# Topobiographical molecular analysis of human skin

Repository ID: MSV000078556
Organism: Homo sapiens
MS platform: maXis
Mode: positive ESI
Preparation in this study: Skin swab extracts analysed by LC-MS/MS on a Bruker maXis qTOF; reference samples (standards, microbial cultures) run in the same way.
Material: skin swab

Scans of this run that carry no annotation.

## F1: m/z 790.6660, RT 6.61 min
773.560; 100 | 774.566; 58 | 591.366; 34 | 133.086; 25 | 775.573; 22 | 177.113; 21 |
613.362; 16 | 693.476; 16 | 221.138; 16 | 590.951; 15 | 166.133; 14 | 619.397; 14 |
694.497; 14 | 130.032; 13 | 147.062; 13 | 315.290; 13 | 482.940; 13 | 441.076; 13 |
570.278; 13 | 589.598; 13 | 117.093; 12 | 155.087; 12

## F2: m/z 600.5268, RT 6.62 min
583.441; 100 | 133.086; 47 | 365.137; 46 | 221.137; 44 | 584.444; 38 | 415.254; 33 |
177.113; 31 | 585.448; 22 | 257.249; 16 | 301.273; 15 | 598.462; 15 | 265.162; 14 |
597.458; 12 | 309.188; 10 | 161.116; 9 | 416.255; 9 | 258.250; 9 | 503.315; 8 |
594.410; 8 | 502.815; 8 | 134.091; 7 | 371.230; 7

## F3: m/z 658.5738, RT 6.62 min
641.481; 100 | 642.487; 74 | 459.284; 41 | 221.134; 21 | 271.265; 21 | 561.401; 21 |
353.212; 18 | 177.111; 17 | 460.280; 14 | 643.477; 13 | 315.292; 12 | 133.088; 12 |
265.164; 12 | 227.235; 10 | 309.192; 10 | 147.096; 10 | 233.084; 10 | 396.824; 10 |
398.251; 10 | 242.143; 9 | 562.398; 9 | 185.116; 8

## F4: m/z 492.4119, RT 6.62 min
483.849; 100 | 484.351; 53 | 486.327; 43 | 395.226; 18 | 392.751; 17 | 133.086; 17 |
484.849; 15 | 486.828; 14 | 177.112; 12 | 102.067; 11 | 393.248; 9 | 254.146; 8 |
295.691; 7 | 485.350; 6 | 487.335; 6 | 475.334; 6 | 384.235; 6 | 451.204; 6 |
279.201; 5 | 221.141; 5 | 175.096; 5 | 339.720; 4

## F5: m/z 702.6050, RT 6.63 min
605.419; 100 | 685.507; 83 | 686.512; 34 | 606.422; 27 | 133.086; 26 | 503.310; 23 |
315.293; 18 | 365.141; 15 | 221.138; 15 | 587.398; 15 | 177.114; 14 | 316.294; 12 |
271.263; 12 | 687.517; 11 | 175.098; 10 | 442.333; 10 | 524.299; 9 | 309.189; 9 |
332.209; 9 | 353.212; 9 | 253.185; 9 | 215.138; 8

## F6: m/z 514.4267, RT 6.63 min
506.363; 100 | 505.864; 88 | 512.416; 77 | 508.340; 45 | 133.084; 43 | 495.388; 36 |
506.862; 24 | 508.840; 23 | 414.760; 22 | 406.747; 15 | 177.110; 14 | 406.241; 14 |
333.186; 14 | 496.392; 12 | 417.239; 11 | 509.340; 10 | 221.138; 9 | 415.263; 9 |
97.101; 9 | 289.161; 9 | 124.080; 9 | 507.370; 8

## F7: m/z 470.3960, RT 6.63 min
461.836; 100 | 462.336; 56 | 464.315; 46 | 370.735; 37 | 464.816; 27 | 362.222; 20 |
373.214; 18 | 465.318; 15 | 462.842; 11 | 133.086; 9 | 468.389; 7 | 261.104; 6 |
265.166; 6 | 463.338; 6 | 362.722; 6 | 450.283; 5 | 232.129; 5 | 451.294; 5 |
467.853; 5 | 276.149; 5 | 364.776; 5 | 178.115; 5

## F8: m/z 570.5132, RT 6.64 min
553.428; 100 | 554.432; 42 | 371.226; 25 | 133.086; 23 | 177.112; 21 | 221.137; 11 |
509.399; 7 | 227.235; 6 | 309.191; 6 | 199.119; 6 | 555.432; 6 | 568.382; 5 |
271.266; 5 | 337.104; 5 | 316.292; 4 | 127.150; 4 | 461.266; 4 | 265.171; 4 |
538.335; 4

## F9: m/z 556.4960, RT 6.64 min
539.414; 100 | 177.112; 30 | 371.226; 26 | 221.140; 26 | 540.422; 25 | 458.788; 22 |
257.248; 20 | 258.248; 17 | 549.882; 16 | 133.088; 15 | 265.165; 15 | 301.271; 14 |
554.437; 13 | 433.343; 11 | 550.392; 11 | 276.146; 11 | 178.114; 10 | 450.777; 10 |
541.422; 10 | 309.191; 9 | 495.374; 9 | 227.234; 8

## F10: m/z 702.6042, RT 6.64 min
685.510; 100 | 686.509; 38 | 365.136; 36 | 133.085; 30 | 177.112; 26 | 503.302; 22 |
605.429; 20 | 271.260; 17 | 221.140; 14 | 606.424; 13 | 163.076; 10 | 210.131; 9 |
309.192; 8 | 316.293; 8 | 127.151; 8 | 327.198; 8 | 337.100; 7 | 372.843; 7 |
183.208; 7 | 700.059; 7 | 219.126; 6 | 353.212; 6

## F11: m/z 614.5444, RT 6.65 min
597.459; 100 | 598.460; 52 | 415.253; 40 | 133.085; 22 | 177.112; 19 | 265.164; 19 |
315.293; 17 | 221.139; 14 | 416.257; 11 | 553.435; 11 | 183.209; 11 | 337.102; 10 |
371.223; 9 | 309.189; 9 | 231.201; 8 | 225.165; 8 | 283.185; 8 | 353.208; 8 |
267.180; 7 | 509.405; 7 | 599.465; 7 | 271.258; 7

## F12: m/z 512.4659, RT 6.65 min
495.390; 100 | 133.085; 39 | 496.397; 29 | 221.139; 27 | 301.272; 20 | 327.202; 19 |
177.113; 17 | 257.247; 15 | 505.864; 12 | 497.397; 11 | 406.753; 10 | 213.223; 10 |
183.209; 9 | 414.759; 8 | 406.247; 8 | 283.164; 8 | 258.246; 7 | 415.258; 7 |
175.096; 7 | 407.333; 7 | 113.130; 6 | 265.163; 6

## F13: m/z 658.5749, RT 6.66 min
641.483; 100 | 642.486; 48 | 177.115; 22 | 459.284; 18 | 133.086; 14 | 265.169; 13 |
221.139; 13 | 643.493; 11 | 656.497; 10 | 315.286; 9 | 141.164; 8 | 222.139; 8 |
183.214; 8 | 271.261; 7 | 283.173; 7 | 421.349; 7 | 465.386; 7 | 309.187; 7 |
612.410; 7 | 461.285; 7 | 397.242; 6 | 132.847; 6

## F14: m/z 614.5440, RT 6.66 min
597.457; 100 | 415.254; 24 | 177.110; 22 | 598.458; 21 | 133.085; 14 | 271.260; 12 |
315.287; 10 | 221.143; 10 | 227.239; 9 | 599.469; 7 | 173.150; 7 | 178.114; 6 |
183.211; 6 | 424.137; 6 | 371.230; 6 | 265.167; 6 | 510.410; 6 | 337.102; 5 |
403.335; 5 | 553.434; 5 | 365.287; 5 | 494.849; 5

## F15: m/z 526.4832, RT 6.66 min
509.405; 100 | 327.201; 50 | 510.405; 43 | 177.112; 22 | 511.415; 18 | 133.086; 17 |
315.297; 14 | 283.173; 13 | 328.207; 12 | 271.263; 11 | 221.140; 11 | 265.162; 10 |
134.089; 8 | 243.147; 7 | 494.316; 6 | 199.122; 6 | 309.186; 6 | 509.478; 6 |
375.231; 6 | 205.149; 6 | 479.812; 6 | 221.173; 5

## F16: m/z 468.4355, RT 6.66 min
451.364; 100 | 452.365; 32 | 362.219; 28 | 283.178; 25 | 221.139; 20 | 243.149; 20 |
133.086; 18 | 177.113; 17 | 257.247; 15 | 370.727; 10 | 195.127; 8 | 466.386; 7 |
261.113; 7 | 155.097; 6 | 340.206; 6 | 461.838; 6 | 462.335; 6 | 239.147; 5 |
301.273; 5 | 134.091; 5 | 290.221; 5 | 362.723; 5

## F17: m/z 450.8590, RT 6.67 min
442.301; 100 | 439.824; 70 | 351.198; 49 | 440.326; 45 | 442.802; 44 | 448.334; 40 |
448.838; 28 | 340.211; 26 | 449.333; 23 | 133.084; 17 | 440.825; 17 | 348.722; 16 |
443.307; 16 | 351.700; 15 | 177.112; 15 | 362.220; 14 | 254.140; 14 | 349.222; 11 |
221.139; 10 | 243.152; 9 | 232.125; 9 | 265.166; 8

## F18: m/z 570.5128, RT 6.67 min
553.429; 100 | 554.434; 29 | 371.228; 27 | 133.085; 21 | 177.112; 16 | 221.139; 15 |
315.289; 13 | 271.258; 10 | 265.167; 9 | 372.230; 9 | 555.432; 7 | 227.235; 7 |
127.147; 7 | 480.798; 5 | 337.106; 5 | 277.093; 5 | 283.179; 5 | 365.129; 5 |
538.981; 4 | 178.114; 4 | 257.251; 4

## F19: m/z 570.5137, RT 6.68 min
553.431; 100 | 371.227; 50 | 554.430; 33 | 177.112; 28 | 133.085; 21 | 221.138; 19 |
265.164; 14 | 315.288; 13 | 353.212; 11 | 309.183; 9 | 327.197; 7 | 283.174; 7 |
555.436; 7 | 183.209; 7 | 271.263; 6 | 372.232; 6 | 509.409; 6 | 272.268; 5 |
199.128; 5 | 227.244; 4 | 175.101; 4 | 178.118; 4

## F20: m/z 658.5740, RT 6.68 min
641.482; 100 | 642.487; 50 | 459.279; 27 | 221.138; 22 | 133.085; 18 | 265.162; 14 |
643.483; 13 | 315.288; 12 | 177.113; 11 | 178.112; 10 | 309.194; 8 | 341.270; 8 |
460.296; 7 | 460.282; 7 | 166.094; 6 | 315.144; 6 | 393.915; 6 | 144.078; 6 |
178.999; 6 | 146.097; 6 | 573.326; 6 | 183.213; 6

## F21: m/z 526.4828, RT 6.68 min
509.405; 100 | 510.407; 50 | 327.202; 42 | 177.110; 19 | 221.137; 11 | 283.173; 10 |
133.085; 10 | 328.206; 10 | 183.210; 9 | 127.147; 9 | 315.289; 8 | 511.412; 8 |
265.165; 8 | 428.261; 7 | 436.776; 7 | 271.264; 6 | 316.293; 4

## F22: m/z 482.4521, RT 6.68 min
465.376; 100 | 283.175; 46 | 133.085; 29 | 466.376; 27 | 177.113; 22 | 284.177; 17 |
243.154; 11 | 111.113; 8 | 467.387; 8 | 450.290; 8 | 195.125; 8 | 283.222; 8 |
199.129; 7 | 127.146; 7 | 283.125; 7 | 461.834; 7 | 271.261; 6 | 175.126; 6 |
272.266; 6 | 381.203; 6 | 108.917; 6 | 117.089; 6

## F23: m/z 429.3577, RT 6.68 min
133.084; 100 | 166.091; 62 | 188.104; 38 | 221.138; 38 | 265.162; 29 | 210.113; 28 |
177.111; 27 | 165.083; 23 | 343.214; 23 | 143.001; 23 | 276.156; 22 | 124.087; 20 |
275.202; 20 | 279.211; 20 | 195.119; 18 | 326.709; 18 | 329.692; 18 | 102.066; 18 |
144.073; 18 | 208.139; 18 | 243.151; 18 | 155.102; 17

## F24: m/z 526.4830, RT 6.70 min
509.405; 100 | 327.203; 52 | 133.087; 28 | 510.409; 25 | 221.136; 18 | 177.112; 15 |
315.287; 13 | 328.201; 11 | 428.266; 10 | 511.411; 9 | 265.166; 9 | 183.211; 7 |
113.135; 6 | 436.782; 5 | 134.089; 5 | 227.236; 5 | 494.308; 4 | 512.407; 4

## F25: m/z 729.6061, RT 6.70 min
547.332; 100 | 177.111; 96 | 133.086; 72 | 315.288; 62 | 221.137; 55 | 175.098; 46 |
271.263; 41 | 353.220; 41 | 223.154; 33 | 725.466; 30 | 309.199; 30 | 183.209; 29 |
359.313; 28 | 397.245; 27 | 219.122; 26 | 310.190; 26 | 227.236; 25 | 265.162; 22 |
685.510; 22 | 447.358; 21 | 161.119; 20 | 421.362; 20

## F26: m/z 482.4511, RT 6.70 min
465.378; 100 | 283.175; 51 | 466.380; 22 | 133.084; 17 | 177.111; 15 | 284.174; 14 |
239.150; 10 | 221.142; 9 | 199.124; 7 | 384.234; 7 | 315.287; 6 | 141.113; 6 |
271.261; 6 | 285.181; 6 | 309.188; 6 | 183.205; 6 | 243.150; 6 | 384.739; 5 |
190.122; 5 | 219.144; 4 | 395.234; 4 | 155.101; 4

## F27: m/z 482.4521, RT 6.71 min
465.377; 100 | 283.175; 55 | 466.381; 26 | 133.085; 25 | 177.112; 15 | 467.388; 12 |
315.289; 9 | 284.177; 9 | 183.213; 7 | 134.088; 7 | 265.161; 6 | 199.124; 6 |
271.261; 6 | 184.215; 6 | 222.140; 5 | 459.262; 5 | 333.315; 4 | 385.234; 4

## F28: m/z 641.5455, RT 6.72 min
325.197; 100 | 337.105; 81 | 133.085; 30 | 177.112; 24 | 459.278; 22 | 221.139; 20 |
326.202; 18 | 265.164; 15 | 415.247; 13 | 338.111; 11 | 327.204; 11 | 309.193; 10 |
353.221; 9 | 339.109; 8 | 131.068; 8 | 271.263; 7 | 134.084; 7 | 341.183; 7 |
178.113; 6 | 315.291; 6 | 124.078; 6 | 227.238; 6

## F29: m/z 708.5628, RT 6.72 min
365.135; 100 | 366.138; 46 | 705.541; 42 | 704.533; 22 | 706.352; 20 | 425.748; 18 |
280.169; 17 | 147.101; 16 | 665.308; 16 | 450.218; 16 | 687.515; 16 | 244.131; 15 |
395.728; 15 | 365.219; 14 | 431.193; 14 | 576.802; 14 | 155.092; 13 | 255.882; 13 |
270.954; 13 | 272.960; 13 | 277.198; 13 | 542.715; 13

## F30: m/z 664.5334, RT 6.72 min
365.137; 100 | 325.196; 59 | 366.136; 42 | 326.200; 18 | 343.158; 16 | 660.514; 16 |
661.508; 15 | 662.509; 11 | 367.146; 9 | 303.205; 8 | 323.847; 8 | 451.239; 8 |
211.971; 8 | 237.123; 8 | 457.665; 8 | 473.370; 8 | 314.858; 7 | 157.124; 7 |
363.231; 7 | 485.911; 7 | 223.132; 7 | 232.135; 7

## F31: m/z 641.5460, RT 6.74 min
325.199; 100 | 337.102; 78 | 133.085; 51 | 459.280; 39 | 338.107; 35 | 326.200; 32 |
221.138; 27 | 177.113; 22 | 183.209; 20 | 265.165; 16 | 309.191; 13 | 271.260; 11 |
315.290; 10 | 339.110; 10 | 272.265; 8 | 460.280; 8 | 253.179; 7 | 113.134; 6 |
341.173; 6 | 366.137; 6 | 612.739; 6 | 295.128; 6

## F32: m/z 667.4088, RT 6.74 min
664.467; 100 | 365.136; 59 | 663.470; 56 | 325.199; 29 | 665.468; 21 | 366.141; 20 |
326.202; 11 | 367.141; 7 | 325.122; 4 | 390.724; 4 | 232.125; 4 | 318.704; 4 |
443.300; 4

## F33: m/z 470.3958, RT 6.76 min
461.836; 100 | 462.338; 56 | 464.316; 56 | 370.737; 29 | 464.819; 28 | 373.214; 27 |
371.240; 26 | 362.223; 19 | 133.086; 15 | 374.207; 13 | 210.115; 12 | 261.105; 12 |
373.707; 12 | 462.837; 10 | 221.130; 10 | 372.260; 10 | 464.380; 10 | 295.687; 9 |
124.084; 7 | 102.067; 7 | 113.130; 7 | 310.169; 7

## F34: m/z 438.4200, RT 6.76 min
239.149; 100 | 421.351; 99 | 133.085; 37 | 422.356; 35 | 240.152; 16 | 177.112; 15 |
183.212; 12 | 195.123; 12 | 423.362; 9 | 221.136; 8 | 403.343; 8 | 271.267; 7 |
199.128; 6 | 124.079; 6 | 268.218; 6 | 340.711; 6 | 168.107; 6 | 178.115; 6 |
205.152; 6 | 222.143; 6 | 241.150; 5 | 243.149; 5

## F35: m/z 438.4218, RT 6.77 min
239.149; 100 | 421.352; 67 | 133.086; 22 | 422.358; 22 | 177.113; 12 | 240.152; 11 |
199.124; 9 | 356.287; 8 | 221.137; 7 | 355.284; 6 | 340.211; 6 | 423.357; 6 |
241.153; 5 | 377.325; 4 | 217.114; 4 | 418.265; 4

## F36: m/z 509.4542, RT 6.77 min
327.201; 100 | 133.085; 33 | 221.134; 19 | 177.110; 19 | 283.173; 18 | 271.265; 14 |
227.231; 11 | 239.146; 11 | 328.205; 11 | 183.208; 11 | 315.293; 10 | 188.106; 10 |
316.299; 10 | 507.291; 10 | 255.170; 9 | 190.133; 8 | 178.118; 8 | 195.120; 8 |
290.971; 8 | 233.071; 7 | 215.179; 7 | 417.245; 7

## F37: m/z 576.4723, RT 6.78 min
337.103; 100 | 365.134; 47 | 338.106; 30 | 261.109; 28 | 556.448; 18 | 262.113; 16 |
133.088; 14 | 374.223; 14 | 366.144; 14 | 437.143; 13 | 221.137; 13 | 315.295; 13 |
124.082; 12 | 188.101; 12 | 254.145; 12 | 255.236; 12 | 315.221; 12 | 197.132; 11 |
489.806; 11 | 499.264; 11 | 573.474; 11 | 232.135; 11

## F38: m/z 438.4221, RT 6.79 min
239.149; 100 | 421.352; 87 | 422.355; 23 | 133.087; 21 | 177.112; 18 | 240.153; 11 |
356.286; 7 | 355.279; 6 | 195.124; 5 | 221.140; 5 | 151.096; 4

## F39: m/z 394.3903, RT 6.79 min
195.123; 100 | 377.326; 83 | 133.087; 32 | 378.333; 16 | 196.126; 13 | 177.112; 11 |
165.129; 5 | 310.183; 5 | 151.099; 5 | 296.690; 5 | 164.989; 5 | 178.120; 5 |
357.231; 5 | 99.119; 4 | 127.150; 4 | 155.100; 4 | 164.035; 4 | 183.213; 4 |
305.772; 4 | 169.051; 4 | 209.098; 4 | 321.055; 4

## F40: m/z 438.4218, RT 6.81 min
239.149; 100 | 421.352; 90 | 133.086; 31 | 422.356; 27 | 177.111; 16 | 240.151; 16 |
315.290; 6 | 183.207; 6 | 423.360; 6 | 151.095; 4

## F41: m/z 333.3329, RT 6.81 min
149.059; 100 | 151.096; 26 | 150.063; 25 | 105.033; 24 | 191.179; 9 | 134.090; 7 |
290.211; 7 | 133.084; 6 | 215.054; 6 | 106.041; 6 | 93.072; 6 | 119.001; 6 |
163.028; 6 | 203.177; 6 | 123.114; 5 | 195.133; 5 | 227.163; 5 | 239.231; 5 |
309.952; 5

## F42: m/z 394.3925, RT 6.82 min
195.123; 100 | 377.325; 73 | 133.085; 26 | 378.327; 22 | 177.111; 15 | 196.125; 9 |
127.146; 5 | 279.164; 5 | 151.095; 4 | 271.266; 4

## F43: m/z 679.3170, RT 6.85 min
365.136; 100 | 337.104; 62 | 366.138; 38 | 338.106; 17 | 367.143; 11 | 677.462; 8 |
619.451; 8 | 417.184; 6 | 443.044; 6 | 317.119; 6 | 311.266; 5 | 162.138; 5 |
295.694; 5 | 677.570; 5 | 455.659; 5 | 195.119; 5 | 512.262; 5 | 676.428; 5 |
105.031; 5 | 246.073; 5 | 457.456; 5 | 506.205; 5

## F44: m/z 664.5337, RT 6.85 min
661.512; 100 | 365.135; 75 | 337.104; 68 | 627.449; 52 | 643.470; 52 | 344.881; 48 |
385.796; 48 | 624.792; 48 | 325.671; 46 | 407.081; 46 | 105.032; 45 | 290.879; 45 |
325.190; 45 | 662.782; 45 | 289.213; 43 | 325.247; 43 | 370.275; 41 | 644.499; 41 |
252.079; 39 | 309.045; 39 | 554.150; 38 | 663.032; 38

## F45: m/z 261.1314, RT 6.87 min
199.060; 100 | 223.102; 100 | 110.973; 84 | 259.145; 84 | 242.143; 80

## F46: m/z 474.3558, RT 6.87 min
377.327; 100 | 394.352; 72 | 472.824; 34 | 177.119; 23 | 395.357; 20 | 195.120; 14 |
133.089; 14 | 458.397; 11 | 373.210; 9 | 401.360; 9 | 454.172; 9 | 471.339; 9 |
244.084; 9 | 250.081; 9 | 374.711; 9 | 442.266; 9 | 365.774; 9 | 199.035; 8 |
141.091; 8 | 149.133; 8 | 284.971; 8 | 187.142; 8

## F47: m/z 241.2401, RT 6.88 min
205.195; 100 | 149.133; 69 | 135.117; 64 | 223.205; 53 | 163.148; 48 | 121.100; 46 |
163.075; 35 | 125.095; 34 | 139.110; 30 | 107.084; 27 | 123.117; 27 | 111.080; 27 |
129.092; 24 | 206.197; 23 | 153.127; 23 | 224.208; 20 | 150.132; 19 | 115.076; 16 |
125.134; 16 | 111.118; 16 | 122.105; 16 | 167.143; 16

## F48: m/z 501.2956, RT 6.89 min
261.113; 100 | 424.150; 100 | 213.915; 93 | 110.074; 90 | 282.020; 90 | 428.720; 83 |
211.127; 80 | 215.092; 80 | 367.274; 80 | 155.082; 77 | 177.093; 77 | 242.961; 77 |
297.176; 77 | 223.206; 73 | 333.229; 73 | 97.061; 70 | 264.150; 70 | 294.212; 70 |
142.936; 67 | 151.094; 67 | 224.084; 67 | 227.127; 67

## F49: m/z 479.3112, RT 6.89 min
399.306; 100 | 465.377; 85 | 283.174; 80 | 400.313; 23 | 133.086; 15 | 183.205; 13 |
466.378; 12 | 462.331; 8 | 177.112; 7 | 377.320; 7 | 195.121; 7 | 413.156; 7 |
223.202; 7 | 401.311; 6 | 271.261; 6 | 229.217; 5 | 134.090; 5 | 282.246; 5 |
154.130; 5 | 239.150; 5 | 431.788; 5 | 401.385; 5

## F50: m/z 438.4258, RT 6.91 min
239.149; 100 | 421.353; 70 | 422.358; 30 | 240.154; 23 | 133.083; 20 | 177.112; 10 |
151.096; 8 | 183.214; 8 | 315.295; 6 | 107.080; 5 | 141.160; 5 | 436.249; 5 |
253.191; 5 | 423.365; 4 | 111.122; 4 | 113.129; 4 | 209.101; 4 | 221.135; 4 |
317.283; 4

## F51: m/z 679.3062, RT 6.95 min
365.135; 100 | 337.106; 66 | 366.138; 25 | 677.480; 15 | 338.111; 11 | 339.112; 7 |
137.105; 5 | 174.117; 5 | 270.836; 5 | 204.813; 4 | 243.147; 4 | 469.791; 4 |
645.455; 4

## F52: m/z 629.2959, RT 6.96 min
365.136; 100 | 338.113; 75 | 545.293; 75 | 261.118; 73 | 133.086; 63 | 146.093; 58 |
281.158; 54 | 400.990; 52 | 389.044; 48 | 429.210; 48 | 125.092; 46 | 164.082; 46 |
233.126; 46 | 430.224; 46 | 470.252; 46 | 513.794; 46 | 574.379; 46 | 601.443; 46 |
106.032; 44 | 362.016; 44 | 369.140; 44 | 105.033; 42

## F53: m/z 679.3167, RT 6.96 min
365.135; 100 | 337.104; 60 | 366.138; 26 | 338.107; 10 | 677.480; 8 | 353.198; 7 |
675.709; 5 | 182.139; 5 | 521.158; 5 | 355.283; 4 | 471.344; 4

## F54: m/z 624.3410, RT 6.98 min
163.076; 100 | 105.033; 38 | 369.135; 17 | 221.120; 14 | 427.171; 13 | 164.078; 12 |
581.276; 6 | 222.122; 6 | 365.124; 6 | 316.961; 5 | 149.027; 5 | 187.121; 5 |
92.922; 4 | 162.993; 4 | 533.738; 4 | 256.142; 4 | 367.146; 4 | 534.832; 4 |
205.132; 4 | 207.076; 4 | 592.373; 4

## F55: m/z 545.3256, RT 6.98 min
465.381; 100 | 337.104; 90 | 282.259; 67 | 317.182; 64 | 142.937; 51 | 505.271; 39 |
271.307; 36 | 377.268; 36 | 147.113; 35 | 301.856; 35 | 147.043; 33 | 193.205; 33 |
197.141; 33 | 191.787; 32 | 193.044; 32 | 314.689; 32 | 423.221; 32 | 431.132; 32 |
474.279; 32 | 509.508; 32 | 152.074; 31 | 496.182; 29

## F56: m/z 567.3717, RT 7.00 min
487.361; 100 | 488.362; 34 | 489.365; 13 | 553.425; 5 | 327.198; 5 | 490.369; 4

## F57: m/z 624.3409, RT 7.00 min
163.075; 100 | 221.116; 22 | 105.034; 20 | 369.133; 12 | 621.387; 12 | 222.119; 10 |
337.102; 10 | 370.128; 8 | 488.364; 8 | 124.084; 7 | 303.181; 6 | 220.148; 6 |
314.234; 6 | 427.179; 6 | 104.077; 6 | 127.113; 6 | 232.119; 6 | 446.286; 6 |
505.374; 6 | 106.038; 5 | 262.215; 5 | 277.224; 5

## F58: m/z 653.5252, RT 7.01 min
337.104; 100 | 338.106; 20

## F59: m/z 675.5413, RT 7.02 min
365.134; 100 | 337.106; 37 | 366.142; 7 | 163.074; 5 | 672.505; 5 | 466.718; 4 |
334.143; 4 | 379.212; 4

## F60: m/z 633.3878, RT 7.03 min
631.447; 100 | 630.241; 71 | 513.373; 70 | 623.432; 60 | 133.087; 54 | 622.941; 46 |
623.938; 45 | 285.278; 42 | 177.112; 39 | 625.420; 36 | 221.136; 35 | 276.162; 29 |
631.237; 29 | 349.772; 27 | 625.910; 27 | 232.129; 24 | 295.689; 23 | 329.307; 22 |
328.263; 21 | 287.161; 20 | 330.235; 20 | 300.193; 20
